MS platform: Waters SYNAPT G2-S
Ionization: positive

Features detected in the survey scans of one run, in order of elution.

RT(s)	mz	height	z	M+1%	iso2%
144	209.923	2.6e2	-	-	-
144	192.142	1.8e2	-	-	-
144	78.977	1.6e2	-	-	-
144	162.931	1.5e2	-	-	-
145	241.882	1.7e2	-	-	-
145	103.950	1.3e2	-	-	-
145	142.093	7.8e1	-	-	-
146	114.958	3.1e2	-	-	-
146	124.948	1.5e2	-	-	-
146	112.949	9.1e1	-	-	-
146	130.960	6.0e1	-	-	-
146	222.122	1.4e2	-	-	-
146	309.184	1.4e2	-	-	-
147	192.155	3.5e2	-	-	-
147	138.982	1.2e2	-	-	-
147	219.052	1.0e2	-	-	-
147	136.924	2.4e2	-	-	-
147	197.124	1.8e2	-	-	-
148	126.981	2.0e2	-	-	-
148	176.979	2.0e2	-	-	-
148	190.929	1.5e2	-	-	-
148	317.052	1.2e2	-	-	-
148	127.948	8.2e1	-	-	-
149	139.982	3.9e2	-	-	-
149	94.959	1.5e2	-	-	-
149	262.858	1.4e2	-	-	-
149	136.916	1.3e2	-	-	-
149	163.106	1.2e2	-	-	-
149	219.933	2.0e2	-	-	-
149	201.884	1.1e2	-	-	-
149	97.953	8.9e1	-	-	-
151	130.001	1.6e2	-	-	-
151	141.930	1.4e2	-	-	-
151	112.965	1.2e2	-	-	-
151	143.953	1.0e2	-	-	-
153	105.026	2.4e2	-	-	-
153	109.962	1.6e2	-	-	-
153	131.075	9.6e1	-	-	-
153	89.064	6.6e1	-	-	-
154	98.964	2.8e2	-	-	-
154	96.930	6.1e1	-	-	-
154	125.979	2.5e2	-	-	-
154	140.062	1.5e2	-	-	-
154	181.102	1.2e2	-	-	-
154	124.950	7.9e1	-	-	-
155	142.959	2.3e2	-	-	-
155	120.005	1.9e2	-	-	-
155	192.934	1.2e2	-	-	-
155	144.988	8.4e1	-	-	-
155	182.957	2.7e2	-	-	-
155	99.962	1.4e2	-	-	-
155	88.974	8.8e1	-	-	-
155	163.033	8.3e1	-	-	-
155	130.960	8.2e1	-	-	-
155	193.925	2.8e2	-	-	-
155	246.857	1.6e2	-	-	-
155	140.957	1.3e2	-	-	-
155	179.103	1.2e2	-	-	-
155	119.078	6.7e1	-	-	-
156	192.154	3.7e2	-	-	-
156	142.955	2.6e2	-	-	-
156	413.273	1.8e2	-	-	-
156	93.966	1.8e2	-	-	-
156	139.957	3.1e2	-	-	-
156	118.079	2.4e2	-	-	-
156	131.923	2.0e2	-	-	-
156	92.960	2.0e2	-	-	-
156	172.128	1.8e2	-	-	-
157	127.973	3.6e2	-	-	-
157	173.074	2.7e2	-	-	-
157	312.327	2.3e2	-	-	-
157	138.966	1.8e2	-	-	-
157	78.977	1.7e2	-	-	-
157	114.963	1.7e2	-	-	-
157	179.910	8.6e1	-	-	-
157	209.978	1.7e2	-	-	-
157	284.236	1.4e2	-	-	-
157	199.177	1.2e2	-	-	-
158	191.938	4.3e2	-	-	-
158	192.942	1.6e2	-	-	-
158	391.265	1.1e2	-	-	-
158	178.904	8.2e1	-	-	-
158	90.896	6.6e1	-	-	-
159	156.956	1.7e2	-	-	-
159	293.107	1.3e2	-	-	-
159	98.961	1.3e2	-	-	-
159	154.976	2.4e2	-	-	-
159	207.980	1.7e2	-	-	-
159	181.927	1.7e2	-	-	-
159	131.925	1.6e2	-	-	-
159	195.116	1.0e2	-	-	-
160	136.926	2.9e2	-	-	-
160	114.959	3.5e2	-	-	-
160	140.996	2.0e2	-	-	-
160	166.954	2.0e2	-	-	-
160	310.865	7.9e1	-	-	-
161	152.973	2.0e2	-	-	-
161	145.028	1.4e2	-	-	-
161	92.993	1.4e2	-	-	-
161	86.946	1.3e2	-	-	-
